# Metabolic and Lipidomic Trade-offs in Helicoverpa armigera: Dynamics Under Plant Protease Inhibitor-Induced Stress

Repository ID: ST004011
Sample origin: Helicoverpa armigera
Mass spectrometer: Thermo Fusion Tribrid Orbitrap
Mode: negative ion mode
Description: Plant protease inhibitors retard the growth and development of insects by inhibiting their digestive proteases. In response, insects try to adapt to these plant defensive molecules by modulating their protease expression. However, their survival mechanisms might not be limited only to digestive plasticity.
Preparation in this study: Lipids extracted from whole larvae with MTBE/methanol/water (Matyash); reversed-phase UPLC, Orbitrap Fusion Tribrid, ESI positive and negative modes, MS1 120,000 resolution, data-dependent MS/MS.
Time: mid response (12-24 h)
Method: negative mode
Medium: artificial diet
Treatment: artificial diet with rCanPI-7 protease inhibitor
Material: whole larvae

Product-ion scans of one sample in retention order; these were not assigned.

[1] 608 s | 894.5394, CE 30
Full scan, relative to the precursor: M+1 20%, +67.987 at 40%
mz,intensity
91.055,102
103.073,100
106.903,101
112.986,999
185.154,142
462.653,121

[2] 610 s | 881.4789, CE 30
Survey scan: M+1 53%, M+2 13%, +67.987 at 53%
mz,intensity
99.930,60
112.985,206
133.939,55
146.064,52
213.840,52
213.942,53
255.233,379
259.897,53
279.233,999
349.139,58
613.125,51
741.990,55
745.505,546
753.206,59
827.372,53

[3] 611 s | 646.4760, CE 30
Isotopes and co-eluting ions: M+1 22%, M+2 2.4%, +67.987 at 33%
mz,intensity
140.012,117
194.959,63
223.094,91
259.783,75
277.124,109
277.218,142
279.233,102
280.236,63
281.249,999
282.252,877
295.228,996
296.232,943
297.244,119
298.247,100
313.239,121
314.241,92
578.487,119
600.470,608

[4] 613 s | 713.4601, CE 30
mz,intensity
112.986,216
140.012,72
196.038,44
208.243,31
253.218,839
254.221,563
255.873,29
263.725,26
277.217,36
279.233,999
280.237,803
281.248,190
287.960,27
295.228,227
313.238,43
396.403,25
450.264,28
518.573,24
525.676,28
577.483,85
599.466,160
645.500,149

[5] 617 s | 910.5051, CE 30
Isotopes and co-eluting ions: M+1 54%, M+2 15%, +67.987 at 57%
mz,intensity
80.010,43
112.986,999
151.115,43
308.362,43
339.869,45
408.011,55
422.750,47
445.469,46
606.697,48
622.764,48
758.163,48
853.657,47

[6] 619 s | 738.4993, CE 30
mz,intensity
140.012,18
196.038,14
279.233,999
476.279,25

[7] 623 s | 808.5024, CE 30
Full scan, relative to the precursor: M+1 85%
mz,intensity
78.959,19
140.012,26
152.996,44
196.038,21
238.918,19
277.218,23
279.233,975
280.237,999
281.240,405
283.264,105
301.217,25
312.189,17
397.772,17
419.259,34
459.273,20
476.280,20
477.283,22
478.286,25
563.241,18
740.515,110

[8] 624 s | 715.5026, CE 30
mz,intensity
109.114,20
128.035,18
140.012,65
144.860,22
196.038,23
255.233,290
256.237,344
257.239,175
258.243,51
277.217,613
278.221,999
279.223,632
280.225,187
294.832,21
454.286,46
455.287,28
684.567,22
715.502,64

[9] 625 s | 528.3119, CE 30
mz,intensity
77.993,725
96.130,721
139.886,835
146.896,831
179.153,797
227.920,999
312.943,796
432.212,886

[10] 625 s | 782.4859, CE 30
mz,intensity
90.128,59
96.077,58
126.846,54
137.080,52
152.996,57
161.116,56
255.233,106
256.237,98
275.886,62
277.217,494
278.221,415
279.234,999
281.249,555
499.305,72
545.410,80
620.958,58
733.741,69

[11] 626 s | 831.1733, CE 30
mz,intensity
76.017,63
93.988,67
166.795,61
184.109,63
188.846,59
251.814,68
279.233,517
279.283,62
280.237,999
281.239,683
282.242,330
283.246,104
328.882,64
481.386,76
523.624,68
720.715,63
770.562,61

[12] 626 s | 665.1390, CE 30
mz,intensity
97.432,241
100.576,259
101.030,309
102.244,268
106.369,286
109.515,260
136.710,307
173.482,518
173.490,999
180.587,268
312.441,298
423.005,320

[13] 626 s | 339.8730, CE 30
mz,intensity
94.618,94
96.250,129
109.538,107
112.743,105
117.684,112
122.555,105
173.487,999
177.781,93
190.884,97
306.645,109
322.780,135

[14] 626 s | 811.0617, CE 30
mz,intensity
83.956,168
102.055,174
121.148,201
125.071,167
205.853,207
248.202,176
257.242,203
277.218,320
279.233,999
325.724,199
554.371,186
655.341,204

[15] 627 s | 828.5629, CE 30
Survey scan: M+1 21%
mz,intensity
168.043,31
224.069,19
279.233,999
280.237,985
281.239,361
487.303,11
504.310,16
505.314,41
506.316,32
768.547,100

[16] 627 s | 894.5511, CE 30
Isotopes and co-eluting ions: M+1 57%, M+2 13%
mz,intensity
112.985,999
279.233,88
766.542,11

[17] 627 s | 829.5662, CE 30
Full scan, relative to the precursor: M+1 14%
mz,intensity
168.043,21
224.070,16
279.233,762
280.237,999
281.240,574
282.242,149
488.306,12
505.313,28
506.315,34
507.319,27
768.547,13
769.550,111

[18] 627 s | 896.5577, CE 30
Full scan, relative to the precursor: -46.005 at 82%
mz,intensity
112.986,999
113.989,92
114.989,70
117.122,31
134.876,34
136.872,35
236.239,32
279.233,66
335.743,35
364.211,34
401.118,36
402.318,34
407.097,45
520.843,33
742.856,47

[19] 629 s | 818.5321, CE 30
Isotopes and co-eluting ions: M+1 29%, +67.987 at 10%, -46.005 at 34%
mz,intensity
80.100,12
104.141,13
132.836,12
141.813,12
146.821,12
153.852,13
168.043,15
176.825,15
184.885,14
224.069,16
279.233,999
280.237,164
281.240,53
390.041,13
407.208,20
504.310,28
525.789,14
545.608,14
627.487,13
698.380,15
766.539,37
768.547,25

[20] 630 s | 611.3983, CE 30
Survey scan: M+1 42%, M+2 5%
mz,intensity
79.957,19
80.965,10
395.390,273
395.412,5
445.046,9
470.928,9
611.399,999

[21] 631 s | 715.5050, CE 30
mz,intensity
85.901,46
145.062,50
255.234,229
256.237,340
257.239,179
258.241,79
277.218,541
278.221,999
279.223,619
280.226,131
314.353,50
326.919,52
406.910,46
410.985,46
450.494,52
676.005,57
715.501,90

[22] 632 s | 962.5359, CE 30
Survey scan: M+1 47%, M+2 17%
mz,intensity
112.986,999
124.942,39
160.174,44
180.973,45
279.233,72
406.870,53
556.503,56
572.947,45
715.892,52

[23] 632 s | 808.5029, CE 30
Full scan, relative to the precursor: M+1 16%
mz,intensity
151.054,57
227.066,68
247.203,78
277.218,108
278.221,101
279.233,999
280.236,807
281.239,210
283.264,126
301.217,75
306.184,69
328.087,62
430.879,62
478.290,70
483.917,66
740.518,142

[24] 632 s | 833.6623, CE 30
mz,intensity
99.887,258
117.895,343
177.195,275
229.016,252
241.012,663
255.233,999
279.233,945
371.408,336
446.728,334
559.727,308
564.898,324
651.532,334

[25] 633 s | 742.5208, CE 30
mz,intensity
101.024,135
135.151,87
277.218,143
278.221,151
279.234,874
280.237,999
281.238,610
282.241,413
283.245,128
296.704,86
302.827,85
334.771,77
344.068,85
349.247,77
722.067,101

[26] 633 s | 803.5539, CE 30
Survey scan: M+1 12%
mz,intensity
84.058,112
196.952,111
253.218,155
254.221,276
255.233,400
256.236,385
257.239,245
277.218,866
278.221,999
279.222,594
280.237,331
335.836,115
388.089,124
410.143,179
554.868,118
743.536,232

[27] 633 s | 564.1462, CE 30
mz,intensity
109.057,214
114.995,231
148.810,365
148.820,371
148.830,999
148.841,621
148.850,452
295.172,240
300.784,199

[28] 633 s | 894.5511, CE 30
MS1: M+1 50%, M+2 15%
mz,intensity
112.985,999
279.233,80
766.543,11

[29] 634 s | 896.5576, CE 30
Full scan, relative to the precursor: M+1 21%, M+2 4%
mz,intensity
92.109,28
112.986,999
113.989,60
114.990,62
116.958,31
137.827,28
140.021,24
152.883,24
238.974,27
279.233,70
280.235,40
311.743,24
346.308,26
368.797,31
410.655,26
445.762,29
450.275,32
469.530,26
621.650,27
724.029,25
732.142,31
758.513,28

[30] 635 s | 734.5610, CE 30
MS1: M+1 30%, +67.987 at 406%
mz,intensity
78.905,20
78.959,28
96.907,17
103.928,20
104.864,19
124.980,19
163.198,22
168.043,203
169.046,21
176.208,22
234.910,24
406.669,22
422.962,21
453.734,19
491.876,24
504.727,18
507.236,20
518.002,22
673.526,38
674.465,27
674.532,999
